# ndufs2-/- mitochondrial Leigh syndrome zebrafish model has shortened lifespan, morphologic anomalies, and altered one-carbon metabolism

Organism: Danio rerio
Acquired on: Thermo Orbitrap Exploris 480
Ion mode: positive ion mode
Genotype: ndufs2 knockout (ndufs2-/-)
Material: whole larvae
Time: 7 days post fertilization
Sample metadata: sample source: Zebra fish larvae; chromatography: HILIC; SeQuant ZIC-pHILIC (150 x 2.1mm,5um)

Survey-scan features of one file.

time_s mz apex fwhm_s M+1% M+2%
232 273.168 1.4e5 42 - -
232 214.254 9.6e4 66 - -
232 804.624 8.6e4 36 - -
232 819.515 8.5e4 11 - -
235 796.527 3.3e5 105 - -
235 741.533 2.0e5 43 - -
235 784.527 1.3e5 66 - -
235 726.562 1.1e5 39 - -
235 804.592 8.9e4 21 - -
235 839.637 8.4e4 7 - -
235 825.562 8.4e4 32 - -
236 260.019 3.0e5 37 - -
236 217.155 2.7e5 23 - -
236 153.064 1.5e5 107 - -
236 858.528 1.2e5 39 - -
236 120.102 1.0e5 7 - -
238 240.073 1.3e6 41 11 -
238 115.123 5.4e5 44 - -
238 280.116 1.3e5 37 - -
238 181.170 8.6e4 33 - -
239 244.045 2.3e5 37 - -
239 275.069 9.7e4 20 - -
240 725.558 1.9e5 96 - -
242 761.615 1.2e5 59 - -
246 234.078 2.9e5 110 - -
246 96.922 1.2e5 50 - -
246 206.068 9.9e4 26 - -
249 191.118 1.2e5 51 - -
250 786.603 1.8e6 16 - -
252 760.610 2.0e5 36 - -
252 856.502 1.0e5 43 59 -
253 84.622 5.5e5 10 - -
255 172.095 1.5e5 17 - -
255 741.533 1.3e5 17 - -
256 319.137 1.4e5 44 - -
256 112.896 1.1e5 40 - -
258 840.528 9.1e4 43 - -
259 282.132 1.0e5 29 - -
260 188.201 1.0e6 44 14 -
262 377.147 2.3e5 72 - -
